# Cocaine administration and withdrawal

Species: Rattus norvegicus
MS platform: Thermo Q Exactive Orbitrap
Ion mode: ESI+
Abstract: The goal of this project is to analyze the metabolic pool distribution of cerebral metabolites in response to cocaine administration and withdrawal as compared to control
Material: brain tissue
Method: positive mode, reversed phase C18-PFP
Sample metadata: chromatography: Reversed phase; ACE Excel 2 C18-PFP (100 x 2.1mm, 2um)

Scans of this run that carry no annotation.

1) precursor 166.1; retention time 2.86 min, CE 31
120.1 = 73; 123.2 = 14; 133.1 = 21; 134.0 = 13; 135.1 = 12; 137.1 = 8; 138.2 = 62; 147.1 = 8; 148.5 = 42; 149.2 = 100

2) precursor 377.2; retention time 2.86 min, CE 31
243.1 = 100; 244.1 = 12; 359.2 = 14; 360.3 = 3

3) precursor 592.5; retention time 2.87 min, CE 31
245.1 = 18; 416.2 = 7; 526.8 = 7; 531.4 = 18; 553.5 = 9; 559.4 = 100; 563.0 = 11; 577.0 = 24; 579.2 = 32; 583.5 = 51

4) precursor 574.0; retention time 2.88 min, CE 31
185.0 = 51; 446.4 = 19; 506.5 = 47; 512.5 = 26; 544.3 = 31; 550.3 = 29; 552.0 = 45; 557.4 = 22; 562.0 = 100; 563.6 = 19

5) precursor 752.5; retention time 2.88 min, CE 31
377.2 = 44; 600.5 = 38; 670.7 = 40; 695.8 = 47; 720.1 = 100; 731.7 = 34; 733.9 = 54; 735.4 = 51; 736.3 = 69; 740.2 = 45

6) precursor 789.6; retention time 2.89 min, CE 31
536.2 = 19; 674.2 = 16; 691.1 = 15; 702.2 = 24; 708.1 = 48; 725.2 = 17; 743.7 = 25; 745.3 = 39; 751.1 = 24; 777.8 = 100

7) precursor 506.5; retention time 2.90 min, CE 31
177.2 = 22; 205.0 = 22; 333.1 = 16; 350.2 = 4; 450.9 = 100; 455.3 = 79; 488.5 = 4; 494.9 = 4; 495.6 = 6; 497.6 = 10

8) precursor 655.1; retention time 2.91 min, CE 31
478.3 = 5; 483.8 = 12; 511.5 = 6; 559.3 = 7; 577.2 = 7; 595.4 = 5; 614.7 = 11; 627.7 = 6; 630.3 = 6; 644.9 = 100

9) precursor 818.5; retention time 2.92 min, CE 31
559.2 = 29; 630.3 = 19; 644.8 = 89; 681.7 = 27; 755.5 = 65; 763.5 = 24; 768.2 = 100; 768.8 = 46; 793.5 = 90; 805.3 = 23

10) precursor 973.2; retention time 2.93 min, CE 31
919.7 = 33; 932.1 = 37; 932.7 = 55; 939.3 = 27; 943.1 = 56; 943.9 = 35; 946.6 = 100; 947.3 = 39; 960.4 = 41; 962.1 = 27

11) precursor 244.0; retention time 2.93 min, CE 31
198.0 = 100; 199.0 = 3; 226.9 = 8

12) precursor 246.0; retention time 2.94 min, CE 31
199.2 = 12; 200.0 = 100; 201.0 = 6; 228.9 = 10

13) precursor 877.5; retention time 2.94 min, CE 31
518.1 = 49; 665.7 = 32; 693.4 = 82; 717.1 = 30; 726.5 = 100; 791.9 = 78; 824.8 = 43; 831.3 = 27; 832.8 = 43; 840.8 = 36

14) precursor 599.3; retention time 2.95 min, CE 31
217.1 = 8; 245.0 = 16; 341.0 = 7; 493.2 = 8; 534.1 = 10; 538.5 = 20; 563.1 = 9; 568.6 = 100; 586.2 = 31; 590.4 = 31

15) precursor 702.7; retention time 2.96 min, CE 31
518.1 = 8; 600.0 = 9; 649.3 = 7; 664.5 = 13; 665.3 = 100; 666.0 = 26; 666.7 = 19; 682.5 = 13; 683.9 = 14; 693.3 = 18

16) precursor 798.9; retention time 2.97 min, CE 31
674.2 = 17; 691.2 = 17; 711.3 = 20; 717.3 = 43; 718.2 = 18; 752.9 = 30; 754.5 = 41; 760.5 = 30; 781.2 = 16; 787.0 = 100

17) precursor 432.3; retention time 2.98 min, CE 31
415.2 = 100

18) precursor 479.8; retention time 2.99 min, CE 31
268.2 = 8; 337.5 = 25; 346.1 = 58; 346.8 = 17; 416.1 = 9; 426.8 = 100; 449.4 = 8; 454.4 = 13; 458.8 = 12; 469.1 = 10

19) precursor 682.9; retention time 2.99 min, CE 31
235.2 = 67; 263.0 = 44; 562.5 = 18; 568.7 = 100; 569.7 = 20; 605.4 = 63; 606.3 = 34; 612.7 = 31; 617.2 = 62; 673.5 = 27

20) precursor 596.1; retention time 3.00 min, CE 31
217.2 = 6; 245.0 = 19; 416.2 = 7; 488.7 = 7; 530.4 = 6; 535.0 = 24; 558.2 = 9; 564.0 = 100; 582.5 = 31; 587.0 = 35

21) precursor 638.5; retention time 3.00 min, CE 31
557.9 = 25; 563.6 = 60; 564.2 = 100; 569.2 = 24; 591.8 = 27; 595.9 = 37; 600.8 = 87; 601.6 = 23; 606.5 = 28; 629.6 = 38

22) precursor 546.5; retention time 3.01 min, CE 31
235.2 = 42; 263.1 = 46; 426.7 = 100; 440.3 = 29; 448.7 = 40; 449.3 = 30; 458.7 = 33; 495.6 = 66; 504.1 = 45; 512.9 = 57

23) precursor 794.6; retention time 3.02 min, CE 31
599.6 = 31; 674.4 = 56; 691.2 = 36; 706.9 = 51; 712.7 = 100; 748.4 = 62; 749.7 = 60; 755.7 = 44; 782.0 = 89; 782.7 = 99

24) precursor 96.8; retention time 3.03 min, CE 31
55.2 = 38; 63.3 = 2; 67.0 = 12; 69.1 = 82; 79.1 = 100; 97.1 = 5

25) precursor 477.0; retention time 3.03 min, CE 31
245.1 = 12; 268.1 = 10; 337.7 = 30; 346.2 = 91; 416.1 = 11; 423.3 = 100; 426.9 = 7; 450.8 = 12; 455.2 = 12; 466.4 = 12

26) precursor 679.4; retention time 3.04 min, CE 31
235.3 = 62; 263.1 = 41; 564.1 = 100; 600.9 = 55; 606.4 = 16; 609.1 = 22; 613.6 = 48; 633.9 = 17; 655.7 = 29; 668.7 = 32

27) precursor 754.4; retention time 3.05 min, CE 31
478.2 = 18; 559.3 = 83; 560.3 = 17; 577.3 = 15; 596.0 = 16; 670.1 = 23; 699.9 = 15; 704.2 = 100; 707.9 = 48; 739.3 = 17

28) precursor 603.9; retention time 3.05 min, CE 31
531.3 = 14; 559.4 = 100; 577.2 = 16; 583.8 = 7; 588.2 = 20; 590.0 = 29; 590.7 = 10; 592.2 = 13; 593.0 = 8; 595.9 = 13

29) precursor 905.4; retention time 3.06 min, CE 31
732.0 = 12; 793.9 = 10; 811.9 = 25; 817.9 = 57; 836.2 = 13; 845.3 = 100; 846.2 = 19; 859.4 = 30; 891.4 = 9; 893.5 = 47

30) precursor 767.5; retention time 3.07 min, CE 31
520.8 = 24; 570.5 = 39; 644.5 = 40; 674.2 = 34; 687.4 = 24; 699.1 = 20; 736.5 = 50; 751.9 = 19; 755.4 = 100; 756.4 = 52

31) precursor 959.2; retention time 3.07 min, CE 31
644.8 = 37; 664.3 = 36; 830.7 = 35; 878.3 = 31; 887.2 = 32; 898.4 = 54; 919.9 = 100; 920.6 = 61; 931.5 = 39; 942.3 = 43

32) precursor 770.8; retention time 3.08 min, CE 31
608.4 = 12; 684.1 = 6; 693.5 = 52; 694.7 = 5; 699.1 = 6; 716.7 = 16; 717.4 = 17; 720.4 = 7; 724.4 = 13; 726.6 = 100

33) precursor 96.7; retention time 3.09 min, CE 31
55.2 = 54; 64.1 = 3; 67.0 = 18; 68.0 = 13; 69.1 = 97; 79.1 = 100; 88.1 = 4; 97.1 = 7

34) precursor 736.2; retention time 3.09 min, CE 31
377.1 = 54; 431.2 = 26; 476.2 = 30; 568.6 = 100; 605.4 = 47; 679.4 = 70; 682.8 = 83; 711.2 = 28; 717.0 = 36; 717.7 = 72

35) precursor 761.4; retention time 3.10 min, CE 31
478.2 = 32; 559.1 = 42; 568.7 = 78; 577.3 = 25; 605.5 = 26; 679.2 = 33; 706.5 = 23; 711.0 = 100; 711.7 = 65; 717.4 = 83

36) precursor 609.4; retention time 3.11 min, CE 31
478.2 = 15; 495.5 = 16; 538.3 = 22; 559.3 = 16; 568.6 = 100; 569.3 = 30; 570.6 = 18; 577.1 = 36; 595.2 = 44; 599.6 = 62

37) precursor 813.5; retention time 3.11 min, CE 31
693.4 = 64; 716.9 = 26; 717.6 = 21; 720.4 = 19; 726.1 = 73; 726.8 = 100; 767.0 = 20; 778.4 = 27; 790.8 = 28; 791.5 = 58

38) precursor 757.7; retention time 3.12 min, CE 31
478.2 = 22; 559.1 = 27; 563.9 = 65; 577.3 = 21; 674.5 = 26; 675.1 = 20; 707.8 = 100; 712.6 = 50; 713.3 = 20; 743.9 = 24

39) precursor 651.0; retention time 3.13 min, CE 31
389.8 = 100; 582.4 = 28; 618.7 = 34; 632.4 = 22; 633.6 = 14; 634.4 = 16; 635.9 = 12; 636.9 = 16; 638.7 = 12; 640.7 = 16

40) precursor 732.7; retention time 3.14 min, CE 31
377.2 = 48; 476.1 = 29; 547.2 = 21; 563.9 = 100; 600.6 = 23; 606.8 = 19; 674.7 = 72; 679.0 = 57; 712.8 = 93; 719.2 = 18

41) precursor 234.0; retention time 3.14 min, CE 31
217.1 = 100

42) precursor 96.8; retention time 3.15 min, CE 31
55.1 = 34; 67.1 = 8; 69.1 = 89; 78.3 = 6; 79.1 = 100

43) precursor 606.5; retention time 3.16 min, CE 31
492.0 = 17; 534.9 = 24; 559.2 = 15; 562.8 = 23; 563.5 = 16; 564.1 = 100; 577.3 = 32; 591.5 = 24; 594.8 = 41; 595.7 = 29

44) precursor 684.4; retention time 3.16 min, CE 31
483.9 = 11; 511.3 = 5; 595.6 = 6; 644.8 = 100; 652.0 = 6; 656.3 = 7; 669.6 = 9; 670.2 = 7; 673.6 = 5; 674.2 = 15

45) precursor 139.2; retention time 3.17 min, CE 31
81.1 = 3; 83.0 = 8; 93.1 = 3; 95.1 = 7; 107.0 = 10; 110.1 = 7; 111.1 = 20; 112.1 = 3; 121.0 = 100; 139.2 = 25

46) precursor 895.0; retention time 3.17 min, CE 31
521.1 = 14; 745.2 = 17; 789.6 = 15; 813.2 = 17; 829.2 = 24; 838.0 = 82; 838.7 = 100; 860.6 = 15; 877.5 = 14; 878.6 = 24

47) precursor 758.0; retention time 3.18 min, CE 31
478.2 = 22; 559.2 = 35; 563.8 = 49; 564.6 = 22; 674.7 = 30; 706.9 = 32; 707.9 = 100; 712.6 = 42; 713.3 = 23; 725.1 = 22

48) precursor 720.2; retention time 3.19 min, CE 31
478.2 = 26; 513.6 = 67; 559.1 = 40; 560.3 = 23; 577.3 = 28; 624.3 = 26; 662.1 = 31; 669.9 = 100; 704.5 = 27; 705.3 = 33

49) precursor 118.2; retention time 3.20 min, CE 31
72.1 = 100

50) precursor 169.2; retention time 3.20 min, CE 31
141.2 = 3; 150.1 = 64; 151.1 = 100

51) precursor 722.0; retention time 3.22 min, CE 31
521.0 = 50; 568.7 = 37; 570.3 = 45; 571.0 = 29; 606.1 = 37; 617.2 = 31; 660.4 = 28; 663.6 = 32; 679.4 = 100; 711.7 = 40

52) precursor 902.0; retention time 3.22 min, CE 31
663.6 = 8; 754.6 = 8; 763.4 = 9; 816.4 = 10; 822.3 = 9; 843.2 = 18; 852.2 = 100; 853.3 = 26; 867.3 = 9; 877.6 = 9

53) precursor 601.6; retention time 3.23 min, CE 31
520.9 = 17; 543.0 = 8; 561.6 = 12; 562.5 = 10; 565.6 = 24; 568.7 = 100; 570.5 = 31; 571.4 = 8; 576.9 = 22; 586.1 = 9

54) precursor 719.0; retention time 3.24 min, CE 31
520.9 = 49; 556.6 = 21; 561.4 = 28; 570.5 = 55; 606.6 = 41; 613.7 = 33; 638.4 = 27; 655.9 = 24; 674.8 = 100; 707.3 = 31

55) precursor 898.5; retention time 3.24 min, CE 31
520.9 = 7; 763.4 = 8; 811.9 = 7; 817.8 = 13; 836.3 = 11; 845.2 = 100; 846.2 = 28; 850.9 = 9; 877.4 = 10; 878.5 = 8

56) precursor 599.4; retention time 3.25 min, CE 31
423.3 = 9; 520.8 = 17; 534.9 = 9; 542.9 = 8; 561.8 = 13; 562.8 = 27; 564.1 = 100; 570.2 = 14; 571.0 = 15; 576.7 = 15

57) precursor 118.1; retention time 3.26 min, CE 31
72.1 = 100

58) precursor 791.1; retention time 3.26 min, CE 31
559.4 = 100; 596.1 = 31; 670.2 = 48; 708.2 = 69; 724.2 = 41; 725.2 = 32; 729.0 = 44; 745.2 = 34; 751.1 = 39; 778.0 = 37

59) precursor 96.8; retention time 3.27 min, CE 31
55.1 = 40; 67.1 = 4; 68.0 = 4; 69.1 = 88; 79.1 = 100; 96.9 = 4

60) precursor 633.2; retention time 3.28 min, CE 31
559.3 = 100; 588.0 = 27; 592.5 = 21; 596.2 = 45; 601.6 = 41; 602.3 = 65; 605.9 = 73; 607.2 = 29; 608.1 = 19; 610.3 = 36

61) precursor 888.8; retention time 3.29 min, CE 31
372.2 = 29; 471.2 = 43; 518.1 = 78; 567.5 = 40; 653.6 = 26; 665.6 = 84; 716.1 = 28; 765.7 = 89; 815.1 = 100; 844.5 = 40

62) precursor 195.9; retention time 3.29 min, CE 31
163.9 = 100; 177.1 = 5; 178.1 = 5

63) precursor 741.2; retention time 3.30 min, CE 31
515.3 = 30; 619.1 = 25; 624.1 = 33; 633.0 = 52; 660.6 = 23; 668.6 = 80; 673.6 = 91; 677.3 = 47; 682.6 = 100; 687.3 = 22

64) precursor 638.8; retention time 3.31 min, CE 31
568.7 = 82; 595.0 = 43; 599.5 = 30; 605.6 = 47; 606.5 = 25; 611.4 = 100; 612.9 = 71; 617.2 = 61; 621.2 = 34; 625.2 = 27

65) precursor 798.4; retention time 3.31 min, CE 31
568.8 = 100; 605.4 = 42; 606.2 = 40; 607.2 = 38; 679.2 = 35; 706.3 = 48; 717.2 = 52; 736.2 = 54; 760.5 = 69; 784.7 = 37

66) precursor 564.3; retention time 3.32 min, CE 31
547.2 = 100

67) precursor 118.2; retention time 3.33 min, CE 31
72.1 = 100

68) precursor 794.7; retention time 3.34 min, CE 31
564.1 = 100; 600.6 = 31; 607.1 = 42; 608.1 = 30; 706.3 = 40; 707.2 = 42; 712.5 = 58; 732.2 = 30; 732.9 = 52; 756.0 = 48

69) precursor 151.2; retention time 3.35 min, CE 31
123.0 = 100; 124.1 = 19

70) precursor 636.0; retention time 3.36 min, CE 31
563.7 = 66; 564.3 = 39; 591.6 = 30; 595.9 = 32; 600.8 = 42; 606.4 = 100; 607.2 = 42; 609.4 = 60; 613.6 = 64; 625.2 = 33

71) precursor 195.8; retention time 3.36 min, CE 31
151.0 = 2; 154.1 = 2; 163.9 = 100; 177.1 = 6; 178.1 = 6

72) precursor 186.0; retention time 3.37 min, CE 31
110.2 = 85; 123.2 = 15; 139.1 = 32; 140.1 = 40; 149.1 = 11; 157.0 = 20; 167.1 = 100; 168.2 = 44; 169.0 = 76; 170.1 = 16

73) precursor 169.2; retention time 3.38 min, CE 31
113.1 = 2; 123.2 = 3; 124.1 = 3; 137.0 = 4; 141.2 = 5; 150.1 = 69; 151.1 = 100; 152.1 = 2

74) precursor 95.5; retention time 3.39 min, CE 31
63.0 = 48; 67.2 = 100; 68.3 = 10; 69.4 = 9; 77.3 = 6; 95.2 = 24

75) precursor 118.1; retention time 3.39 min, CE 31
72.1 = 100

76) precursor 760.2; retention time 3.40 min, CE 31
387.1 = 49; 583.3 = 53; 584.3 = 20; 594.2 = 99; 649.2 = 23; 657.9 = 20; 658.5 = 23; 701.6 = 100; 742.6 = 25; 751.1 = 24

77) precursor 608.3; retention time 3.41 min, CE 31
397.3 = 3; 547.3 = 2; 591.2 = 100

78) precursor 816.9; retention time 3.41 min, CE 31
319.2 = 45; 387.2 = 36; 447.2 = 22; 583.3 = 59; 593.8 = 16; 649.0 = 14; 696.3 = 19; 758.5 = 100; 799.6 = 60; 800.5 = 16

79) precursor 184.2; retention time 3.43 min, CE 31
98.1 = 4; 126.2 = 5; 155.0 = 2; 165.1 = 6; 166.1 = 100; 167.1 = 2

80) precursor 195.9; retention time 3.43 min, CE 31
163.9 = 100; 177.1 = 5; 178.1 = 7; 179.1 = 2

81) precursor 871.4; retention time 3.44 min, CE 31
518.1 = 100; 595.1 = 30; 645.1 = 43; 665.8 = 36; 685.0 = 44; 708.7 = 30; 783.6 = 43; 820.3 = 47; 824.6 = 81; 846.5 = 39

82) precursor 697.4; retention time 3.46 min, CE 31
513.2 = 6; 518.0 = 9; 595.1 = 13; 640.1 = 7; 644.8 = 10; 656.7 = 11; 660.1 = 100; 665.7 = 29; 666.7 = 6; 677.4 = 6

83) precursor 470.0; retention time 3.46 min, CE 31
393.0 = 40; 396.2 = 52; 408.9 = 34; 423.1 = 36; 425.2 = 56; 447.9 = 32; 451.1 = 100; 452.3 = 68; 453.2 = 36; 455.0 = 32

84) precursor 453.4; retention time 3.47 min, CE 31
209.2 = 10; 210.2 = 3; 226.2 = 5; 336.2 = 6; 435.3 = 100; 436.4 = 12

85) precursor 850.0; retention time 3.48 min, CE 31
631.9 = 28; 723.6 = 29; 752.2 = 100; 776.1 = 42; 785.0 = 87; 785.6 = 48; 805.9 = 21; 809.9 = 31; 832.1 = 49; 837.5 = 21

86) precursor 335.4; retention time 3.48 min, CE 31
306.2 = 2; 318.2 = 44; 326.6 = 100

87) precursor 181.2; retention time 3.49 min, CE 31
133.1 = 48; 134.1 = 100; 135.1 = 33; 136.1 = 5; 161.0 = 2; 162.1 = 4; 163.0 = 3

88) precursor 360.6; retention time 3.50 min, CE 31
312.2 = 39; 313.2 = 63; 314.2 = 50; 315.3 = 13; 317.2 = 100; 341.4 = 17; 342.2 = 29; 343.2 = 18; 344.5 = 18; 360.3 = 9

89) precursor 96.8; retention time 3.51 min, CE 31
67.2 = 8; 69.1 = 100; 79.2 = 42

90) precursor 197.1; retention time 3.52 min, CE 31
124.1 = 100; 150.1 = 5; 163.1 = 8; 164.1 = 13; 165.2 = 7; 168.1 = 9; 169.2 = 5; 178.2 = 12; 179.2 = 19; 180.1 = 12

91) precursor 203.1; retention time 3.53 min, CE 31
142.7 = 5; 156.1 = 15; 157.2 = 6; 158.1 = 20; 159.1 = 100; 160.1 = 12; 175.1 = 4; 184.2 = 10; 185.2 = 28; 186.0 = 7

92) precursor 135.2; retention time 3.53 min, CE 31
89.1 = 100; 107.1 = 7; 135.1 = 10

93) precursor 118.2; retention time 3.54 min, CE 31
72.1 = 100

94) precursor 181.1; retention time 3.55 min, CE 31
132.1 = 4; 133.2 = 66; 134.1 = 100; 135.1 = 23; 149.0 = 14; 160.9 = 2; 162.0 = 3; 163.1 = 3

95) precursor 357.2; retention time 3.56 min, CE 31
340.2 = 100; 348.7 = 86

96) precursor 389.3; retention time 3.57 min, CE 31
312.4 = 12; 313.2 = 100; 314.2 = 22; 324.4 = 7; 325.2 = 47; 326.2 = 17; 343.2 = 18; 370.3 = 9; 371.3 = 80; 372.3 = 26

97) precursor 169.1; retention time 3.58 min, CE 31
107.1 = 3; 123.1 = 5; 137.0 = 7; 141.2 = 8; 150.2 = 85; 151.1 = 100

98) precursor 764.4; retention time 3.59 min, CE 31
452.4 = 22; 595.5 = 22; 608.3 = 100; 609.4 = 28; 644.7 = 18; 684.9 = 38; 701.6 = 31; 708.5 = 51; 709.4 = 24; 718.1 = 47

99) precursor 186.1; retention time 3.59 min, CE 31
110.1 = 89; 123.2 = 12; 139.1 = 19; 140.1 = 10; 141.1 = 9; 151.1 = 10; 157.0 = 19; 167.1 = 100; 168.2 = 38; 169.0 = 63

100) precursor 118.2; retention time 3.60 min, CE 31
72.1 = 100

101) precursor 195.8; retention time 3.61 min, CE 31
151.0 = 3; 154.1 = 2; 163.9 = 100; 177.1 = 7; 178.1 = 7

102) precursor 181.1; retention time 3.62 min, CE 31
132.1 = 3; 133.2 = 64; 134.1 = 100; 135.1 = 24; 149.0 = 26; 161.1 = 2; 162.0 = 4; 163.1 = 6

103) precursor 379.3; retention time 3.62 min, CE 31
362.2 = 78; 362.8 = 3; 370.7 = 100

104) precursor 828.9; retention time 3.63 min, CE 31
687.6 = 6; 708.1 = 20; 712.1 = 11; 753.1 = 38; 781.4 = 51; 798.6 = 7; 803.2 = 100; 810.7 = 10; 812.3 = 24; 812.9 = 12

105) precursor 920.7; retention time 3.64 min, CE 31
500.3 = 10; 785.6 = 20; 786.2 = 4; 823.4 = 49; 830.0 = 4; 847.1 = 7; 852.5 = 10; 853.2 = 100; 881.5 = 4; 891.1 = 25

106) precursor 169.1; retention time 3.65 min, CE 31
123.2 = 3; 137.1 = 7; 141.2 = 8; 150.1 = 93; 151.1 = 100; 152.1 = 2

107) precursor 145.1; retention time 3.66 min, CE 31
85.1 = 100; 86.1 = 6; 98.1 = 3; 99.1 = 7; 100.1 = 2; 101.0 = 5; 103.1 = 4; 126.2 = 5; 127.1 = 64

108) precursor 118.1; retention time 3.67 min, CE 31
72.1 = 100

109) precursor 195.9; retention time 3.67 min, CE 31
163.9 = 100; 177.2 = 6; 178.2 = 7

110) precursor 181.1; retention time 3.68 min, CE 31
132.3 = 5; 133.2 = 61; 134.1 = 100; 135.1 = 21; 149.0 = 42; 161.0 = 2; 162.0 = 4; 163.1 = 7

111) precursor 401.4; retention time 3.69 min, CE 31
251.5 = 3; 273.5 = 2; 295.7 = 3; 384.2 = 92; 392.6 = 100; 393.3 = 4

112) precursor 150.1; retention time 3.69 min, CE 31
107.1 = 51; 108.3 = 4; 121.2 = 15; 122.1 = 18; 123.1 = 77; 130.0 = 12; 131.1 = 80; 132.1 = 100; 133.1 = 28; 150.2 = 19

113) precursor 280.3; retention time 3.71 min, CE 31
207.2 = 6; 219.2 = 5; 234.2 = 100; 235.2 = 15; 236.2 = 7

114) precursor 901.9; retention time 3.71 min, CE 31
752.2 = 88; 775.7 = 39; 785.2 = 97; 786.5 = 30; 795.4 = 36; 814.7 = 30; 843.7 = 30; 851.6 = 30; 860.4 = 36; 872.4 = 100

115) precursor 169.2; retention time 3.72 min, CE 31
123.1 = 5; 137.0 = 13; 141.1 = 9; 150.1 = 82; 151.1 = 100; 152.1 = 3

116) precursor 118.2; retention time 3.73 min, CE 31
72.1 = 100

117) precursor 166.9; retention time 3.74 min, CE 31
107.1 = 9; 120.1 = 67; 121.1 = 28; 123.1 = 14; 135.0 = 100; 138.1 = 20; 139.2 = 19; 148.1 = 10; 149.1 = 84; 150.1 = 41

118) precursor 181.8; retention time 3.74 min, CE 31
133.2 = 46; 134.2 = 100; 135.1 = 39; 136.1 = 5; 149.0 = 3; 150.1 = 3; 160.9 = 2; 162.0 = 3; 163.1 = 4
